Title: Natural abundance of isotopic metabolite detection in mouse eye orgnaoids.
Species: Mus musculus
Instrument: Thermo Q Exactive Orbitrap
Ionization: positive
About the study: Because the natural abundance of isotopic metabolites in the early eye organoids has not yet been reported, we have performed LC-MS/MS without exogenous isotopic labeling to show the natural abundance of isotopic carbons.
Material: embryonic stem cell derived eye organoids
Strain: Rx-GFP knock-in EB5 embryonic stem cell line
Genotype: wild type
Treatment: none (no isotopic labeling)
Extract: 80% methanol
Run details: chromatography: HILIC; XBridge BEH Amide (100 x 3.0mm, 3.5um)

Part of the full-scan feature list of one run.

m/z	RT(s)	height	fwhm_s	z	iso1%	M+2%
470.857	676	5.9e5	11	-	-	-
144.934	676	4.6e5	15	-	-	-
820.942	676	4.4e5	19	-	-	-
672.911	676	4.4e5	21	-	-	-
754.912	676	3.7e5	18	-	-	-
206.027	676	3.4e5	73	-	-	-
404.829	676	2.8e5	11	-	-	-
220.887	676	2.6e5	16	-	-	-
360.874	676	2.4e5	16	-	-	-
125.071	676	2.0e5	13	-	-	-
716.864	676	1.8e5	10	-	-	-
264.895	676	1.7e5	16	-	-	-
442.877	676	1.7e5	13	-	-	-
248.005	676	1.6e5	50	-	-	-
165.920	676	1.5e5	10	-	-	-
524.880	676	1.5e5	15	-	-	-
568.833	676	1.5e5	10	-	-	-
798.866	676	1.5e5	11	-	-	-
227.175	676	1.5e5	79	-	-	-
494.911	676	1.5e5	18	-	-	-
166.925	676	1.5e5	11	-	-	-
199.939	676	1.5e5	11	-	-	-
306.932	676	1.4e5	11	-	-	-
650.835	676	1.3e5	10	-	-	-
606.882	676	1.3e5	13	-	-	-
688.883	676	1.3e5	11	-	-	-
412.908	676	9.6e4	6	-	-	-
522.942	676	9.3e4	11	-	-	-
127.087	676	8.9e4	11	-	-	-
428.900	676	8.8e4	8	-	-	-
590.908	678	6.3e5	18	-	-	-
322.825	678	5.5e5	13	-	-	-
368.918	678	5.3e5	19	-	-	-
287.950	678	5.3e5	15	-	-	-
224.991	678	4.3e5	13	-	-	-
196.868	678	4.3e5	15	-	-	-
552.860	678	4.0e5	13	-	-	-
300.843	678	3.6e5	11	-	-	-
634.862	678	3.1e5	15	-	-	-
450.922	678	2.8e5	18	-	-	-
486.831	678	2.6e5	10	-	-	-
302.889	678	2.3e5	18	-	-	-
836.914	678	2.3e5	19	-	-	-
276.934	678	2.3e5	13	-	-	-
221.921	678	2.2e5	11	-	-	-
278.871	678	2.0e5	16	-	-	-
185.961	678	2.0e5	15	-	-	-
278.862	678	1.9e5	8	-	-	-
358.936	678	1.9e5	18	-	-	-
384.892	678	1.6e5	15	-	-	-
732.837	678	1.6e5	6	-	-	-
325.896	678	1.5e5	6	-	-	-
440.940	678	1.5e5	11	-	-	-
346.844	678	1.3e5	8	-	-	-
576.913	678	1.2e5	15	-	-	-
182.893	679	2.4e5	10	-	-	-
257.932	679	1.5e5	8	-	-	-
207.159	681	2.5e5	24	-	-	-
170.112	681	1.4e5	24	-	-	-
346.897	682	1.4e5	16	-	-	-
105.046	682	1.3e5	10	-	-	-
187.004	684	5.4e5	18	-	-	-
664.114	684	1.8e5	13	-	-	-
585.972	684	1.5e5	18	-	-	-
658.915	684	1.4e5	16	-	-	-
331.004	684	1.3e5	26	-	-	-
589.042	684	1.2e5	7	-	-	-
611.023	684	1.0e5	10	-	-	-
170.081	684	1.0e5	29	-	-	-
110.071	686	1.4e5	61	-	-	-
411.009	687	4.4e5	78	1	24	-
708.076	687	1.9e5	15	-	-	-
105.004	687	1.7e5	34	-	-	-
686.095	687	1.6e5	11	-	-	-
193.119	687	1.6e5	107	-	-	-
124.052	687	1.5e5	18	-	-	-
433.035	687	1.3e5	11	-	-	-
147.148	687	1.3e5	13	-	-	-
110.060	687	9.2e4	10	-	-	-
165.991	687	8.2e4	8	-	-	-
201.044	691	1.1e5	8	-	-	-
330.008	692	1.4e5	42	-	-	-
269.049	692	1.3e5	31	-	-	-
102.065	692	1.3e5	26	-	-	-
214.164	692	1.2e5	23	-	-	-
465.955	692	1.1e5	36	-	-	-
146.025	694	1.5e5	58	-	-	-
91.095	694	1.4e5	24	-	-	-
218.009	694	1.3e5	31	-	-	-
165.104	694	9.6e4	31	-	-	-
258.069	695	6.5e5	79	-	-	-
296.065	695	6.3e5	8	-	-	-
164.029	695	4.6e5	8	-	-	-
260.928	695	3.5e5	16	-	-	-
326.956	695	3.4e5	55	-	-	-
422.074	695	3.3e5	37	-	-	-
246.951	695	3.2e5	20	-	-	-
490.962	695	2.5e5	49	-	-	-
504.078	695	2.1e5	11	-	-	-
112.896	695	2.0e5	27	-	-	-
356.045	695	1.8e5	24	-	-	-
104.980	695	1.7e5	23	-	-	-
610.054	695	1.7e5	34	-	-	-
274.043	695	1.6e5	23	-	-	-
284.009	695	1.6e5	28	-	-	-
466.950	695	1.5e5	50	-	-	-
82.945	695	1.5e5	162	-	-	-
186.965	695	1.4e5	23	-	-	-
187.012	695	1.4e5	8	-	-	-
157.116	695	9.8e4	23	-	-	-
105.101	695	8.4e4	13	-	-	-
80.948	697	4.7e5	79	-	-	-
144.131	697	1.5e5	74	-	-	-
657.017	697	1.4e5	42	-	-	-
286.952	697	1.4e5	99	-	-	-
149.993	697	1.1e5	55	-	-	-
215.168	699	1.4e5	86	-	-	-
161.129	699	1.2e5	16	-	-	-
185.111	699	1.0e5	11	-	-	-
199.190	699	9.0e4	18	-	-	-
128.071	700	7.4e5	19	-	-	-
546.955	700	7.0e5	49	-	-	-
202.966	700	2.6e5	11	-	-	-
255.986	700	2.6e5	186	-	-	-
287.973	700	1.8e5	52	-	-	-
66.333	700	1.7e5	45	-	-	-
570.915	700	1.4e5	13	-	-	-
113.071	700	1.1e5	34	-	-	-
124.087	700	1.1e5	19	-	-	-
157.143	700	1.0e5	13	-	-	-
628.956	702	4.1e5	65	-	-	-
125.071	702	2.2e5	36	-	-	-
324.907	702	1.9e5	66	-	-	-
777.990	702	1.8e5	78	-	-	-
376.967	702	1.5e5	11	-	-	-
406.910	702	1.4e5	49	-	-	-
205.146	702	1.3e5	50	-	-	-
228.180	702	1.2e5	24	-	-	-
464.017	702	1.2e5	24	-	-	-
337.989	702	9.7e4	11	-	-	-
216.180	702	9.4e4	15	-	-	-
432.973	705	2.0e5	13	-	-	-
284.955	705	2.0e5	44	-	-	-
514.967	705	1.3e5	27	-	-	-
146.015	707	3.7e5	10	-	-	-
244.960	707	1.4e5	78	-	-	-
159.123	707	1.3e5	70	-	-	-
734.920	707	1.3e5	44	-	-	-
816.921	707	1.3e5	40	-	-	-
383.952	707	1.2e5	23	-	-	-
555.944	707	1.1e5	39	-	-	-
150.086	707	1.1e5	18	-	-	-
161.091	707	1.1e5	28	-	-	-
406.967	707	1.0e5	19	-	-	-
284.959	710	1.7e5	10	-	-	-
207.159	710	1.6e5	10	-	-	-
791.023	710	1.5e5	47	-	-	-
382.015	710	1.3e5	32	-	-	-
224.185	710	1.2e5	28	-	-	-
801.951	710	1.2e5	32	-	-	-
412.011	710	1.0e5	13	-	-	-
217.104	710	8.9e4	11	-	-	-
165.013	712	5.7e5	189	-	-	-
384.022	712	1.7e5	55	-	-	-
328.936	712	1.2e5	42	-	-	-
505.953	712	9.5e4	10	-	-	-
64.018	713	3.7e5	5	-	-	-
778.988	713	1.5e5	23	-	-	-
696.985	713	1.5e5	73	-	-	-
186.967	713	1.4e5	55	-	-	-
219.143	713	1.3e5	11	-	-	-
652.917	713	1.3e5	42	-	-	-
218.051	713	1.2e5	55	-	-	-
637.947	713	1.2e5	10	-	-	-
587.956	713	1.2e5	15	-	-	-
132.107	713	1.1e5	34	-	-	-
105.021	713	1.1e5	18	-	-	-
351.023	715	2.3e5	71	-	-	-
268.974	715	2.0e5	163	-	-	-
218.159	715	1.3e5	115	-	-	-
105.046	715	1.3e5	37	-	-	-
205.155	715	1.2e5	40	-	-	-
237.172	715	1.2e5	15	-	-	-
104.996	717	6.7e5	74	-	-	-
269.013	717	6.6e5	52	-	-	-
472.939	717	5.8e5	89	-	-	-
532.960	717	3.4e5	47	-	-	-
792.961	717	3.1e5	39	-	-	-
106.039	717	2.0e5	144	-	-	-
177.133	717	2.0e5	322	-	-	-
242.037	717	2.0e5	155	-	-	-
874.963	717	1.8e5	58	-	-	-
199.145	717	1.6e5	19	-	-	-
583.963	717	1.6e5	58	-	-	-
170.112	717	1.4e5	44	-	-	-
137.107	717	1.4e5	91	-	-	-
217.164	717	1.3e5	23	-	-	-
210.154	717	1.3e5	10	-	-	-
203.148	717	1.2e5	16	-	-	-
128.958	717	1.1e5	26	-	-	-
141.102	717	1.1e5	66	-	-	-
187.152	717	1.1e5	47	-	-	-
542.961	717	1.1e5	16	-	-	-
535.476	717	9.7e4	11	-	-	-
772.994	717	9.6e4	16	-	-	-
636.944	718	6.4e5	86	-	-	-
858.990	718	5.2e5	95	-	-	-
613.986	718	3.2e5	74	-	-	-
408.959	718	3.0e5	44	-	-	-
710.959	718	2.8e5	52	-	-	-
614.983	718	2.6e5	39	-	-	-
182.081	718	1.6e5	21	-	-	-
578.960	718	1.2e5	21	-	-	-
213.123	718	1.2e5	21	-	-	-
450.958	718	9.2e4	28	-	-	-
164.930	720	3.5e5	53	-	-	-
268.915	720	1.3e5	99	-	-	-
148.023	720	1.2e5	83	-	-	-
162.951	721	2.0e5	86	-	-	-
258.936	721	1.9e5	71	-	-	-
246.933	721	1.7e5	61	-	-	-
560.990	721	1.3e5	40	-	-	-
148.088	721	1.3e5	65	-	-	-
458.970	721	1.0e5	15	-	-	-
718.946	723	5.8e5	76	-	-	-
800.949	723	4.7e5	89	-	-	-
882.952	723	3.2e5	107	-	-	-
155.118	723	1.3e5	32	-	-	-
570.915	723	1.0e5	11	-	-	-
185.111	723	9.2e4	21	-	-	-
657.018	723	9.2e4	8	-	-	-
244.053	725	3.4e5	188	-	-	-
142.948	725	2.8e5	40	-	-	-
169.097	725	1.1e5	45	-	-	-
146.015	726	2.9e5	15	-	-	-
147.148	726	1.3e5	113	-	-	-
139.098	726	1.2e5	55	-	-	-
201.169	726	1.1e5	28	-	-	-
568.977	726	1.1e5	29	-	-	-
128.108	726	1.1e5	26	-	-	-
214.164	726	1.1e5	21	-	-	-
205.146	728	1.3e5	45	-	-	-
161.129	728	1.2e5	19	-	-	-
226.930	728	1.2e5	52	-	-	-
500.991	728	1.1e5	10	-	-	-
156.985	728	1.1e5	11	-	-	-
627.019	729	3.5e5	132	-	-	-
695.988	729	2.4e5	66	-	-	-
433.035	729	1.7e5	19	-	-	-
466.025	729	1.3e5	15	-	-	-
382.015	729	1.3e5	78	-	-	-
698.979	729	1.3e5	18	-	-	-
150.086	729	1.2e5	27	-	-	-
127.086	729	1.0e5	28	-	-	-
75.444	729	8.4e4	16	-	-	-
505.953	731	1.5e5	57	-	-	-
158.146	731	1.0e5	16	-	-	-
194.129	731	8.4e4	11	-	-	-
504.077	733	2.0e5	32	-	-	-
408.058	733	1.8e5	115	-	-	-
102.093	733	8.3e4	15	-	-	-
719.948	734	1.3e5	21	-	-	-
350.972	734	1.2e5	29	-	-	-
197.128	734	1.1e5	29	-	-	-
464.018	734	9.5e4	23	-	-	-
187.006	736	5.0e5	29	-	-	-
105.101	736	9.3e4	21	-	-	-
673.951	738	1.1e5	15	-	-	-
179.139	738	1.0e5	29	-	-	-
743.972	739	1.4e5	21	-	-	-
269.026	739	1.2e5	24	-	-	-
104.980	741	1.7e5	52	-	-	-
128.948	741	1.6e5	15	-	-	-
64.010	741	1.1e5	19	-	-	-
859.992	742	1.8e5	71	-	-	-
128.958	742	1.4e5	13	-	-	-
155.118	742	1.4e5	40	-	-	-
125.071	744	1.7e5	44	-	-	-
366.040	746	1.7e5	11	-	-	-
680.990	746	8.0e4	10	-	-	-
269.013	747	5.9e5	37	-	-	-
410.004	747	1.8e5	13	-	-	-
431.986	747	1.5e5	10	-	-	-
126.102	747	1.4e5	52	-	-	-
163.098	747	1.2e5	34	-	-	-
187.004	749	5.3e5	32	-	-	-
388.022	749	2.1e5	13	-	-	-
157.152	749	1.8e5	32	-	-	-
404.972	749	1.5e5	149	-	-	-
156.122	749	1.4e5	92	-	-	-
169.097	749	1.2e5	15	-	-	-
203.148	749	1.2e5	52	-	-	-
137.029	751	2.3e5	189	-	-	-
534.974	752	4.1e5	65	-	-	-
326.056	752	3.3e5	157	-	-	-
241.031	752	2.6e5	23	-	-	-
657.978	752	2.3e5	35	-	-	-
306.977	752	2.2e5	31	-	-	-
102.065	752	1.4e5	36	-	-	-
194.158	752	1.3e5	21	-	-	-
214.164	752	1.1e5	21	-	-	-
555.944	752	1.1e5	13	-	-	-
240.033	752	1.0e5	52	-	-	-
210.153	752	9.7e4	13	-	-	-
115.105	752	9.6e4	13	-	-	-
406.967	752	8.0e4	18	-	-	-
350.978	754	3.6e5	149	-	-	-
472.996	754	3.4e5	142	-	-	-
284.993	754	3.1e5	35	-	-	-
128.948	754	2.2e5	19	-	-	-
336.985	754	2.1e5	157	-	-	-
540.973	754	2.0e5	92	-	-	-
272.006	754	1.5e5	92	-	-	-
132.097	754	1.3e5	6	-	-	-
433.028	754	1.3e5	16	-	-	-
218.009	754	1.2e5	50	-	-	-
171.159	754	1.1e5	37	-	-	-
500.991	754	9.5e4	24	-	-	-
550.949	754	8.4e4	16	-	-	-
254.983	755	5.7e5	186	-	-	-
104.997	755	4.8e5	19	-	-	-
269.018	755	3.7e5	157	-	-	-
298.025	755	3.1e5	186	-	-	-
616.976	755	2.5e5	53	2	53	-
517.990	755	2.3e5	97	-	-	-
256.998	755	2.1e5	74	-	-	-
266.923	755	2.1e5	95	-	-	-
709.021	755	2.0e5	32	-	-	-
498.468	755	1.3e5	47	-	-	-
388.979	755	1.1e5	31	-	-	-
75.444	755	1.1e5	56	-	-	-
199.145	757	1.3e5	40	-	-	-
504.077	757	1.3e5	27	-	-	-
219.143	757	1.1e5	44	-	-	-
576.477	759	1.6e5	44	-	-	-
171.131	762	1.1e5	10	-	-	-
166.052	763	1.1e5	10	-	-	-
147.016	763	1.1e5	79	-	-	-
658.479	763	7.5e4	13	-	-	-
751.959	765	1.4e5	98	-	-	-
568.991	765	1.2e5	18	-	-	-
157.097	765	9.7e4	31	-	-	-
128.958	767	1.4e5	16	-	-	-
895.997	767	1.1e5	10	-	-	-
165.104	767	9.8e4	19	-	-	-
246.933	767	9.6e4	16	-	-	-
185.111	767	9.4e4	19	-	-	-
205.155	767	9.0e4	21	-	-	-
380.028	768	1.2e5	31	-	-	-
187.004	770	5.1e5	8	-	-	-
125.071	770	1.7e5	29	-	-	-
136.076	770	1.4e5	19	-	-	-
755.952	770	1.2e5	26	-	-	-
234.917	770	1.2e5	94	-	-	-
796.956	770	1.1e5	10	-	-	-
600.969	770	1.0e5	16	-	-	-
157.116	770	9.3e4	27	-	-	-
170.081	770	9.2e4	15	-	-	-
859.993	770	7.8e4	24	-	-	-
106.996	771	4.8e5	189	-	-	-
543.981	771	1.0e5	8	-	-	-
862.983	773	8.6e4	10	-	-	-
351.023	775	2.5e5	45	-	-	-
229.141	775	2.3e5	35	-	-	-
587.956	775	1.9e5	77	-	-	-
173.078	775	1.8e5	77	-	-	-
224.185	775	1.5e5	16	-	-	-
535.476	775	1.3e5	37	-	-	-
114.102	775	1.2e5	34	-	-	-
81.988	775	9.8e4	19	-	-	-
272.957	775	9.5e4	11	-	-	-
148.088	775	9.4e4	6	-	-	-
115.063	775	7.9e4	13	-	-	-
575.975	776	4.4e5	65	-	-	-
432.973	776	2.1e5	50	-	-	-
228.992	776	1.7e5	97	-	-	-
572.965	776	1.6e5	23	-	-	-
490.962	776	1.4e5	23	-	-	-
75.445	776	1.3e5	66	-	-	-
833.962	776	1.3e5	21	-	-	-
791.023	776	1.3e5	84	-	-	-
244.960	776	8.2e4	10	-	-	-
112.896	778	2.4e5	16	-	-	-
324.040	778	1.8e5	45	-	-	-
128.958	778	1.8e5	31	-	-	-
704.978	778	1.6e5	89	-	-	-
167.048	778	1.1e5	15	-	-	-
478.988	778	9.4e4	13	-	-	-
132.107	778	8.7e4	29	-	-	-
91.980	778	8.7e4	6	-	-	-
104.988	780	7.0e5	16	-	-	-
739.980	780	2.3e5	37	-	-	-
268.947	780	1.1e5	16	-	-	-
292.942	780	9.1e4	15	-	-	-
115.105	780	8.2e4	11	-	-	-
845.021	783	2.6e5	69	-	-	-
128.948	783	1.9e5	32	-	-	-
269.048	783	1.4e5	15	-	-	-
187.023	783	1.3e5	65	-	-	-
669.958	783	1.3e5	71	-	-	-
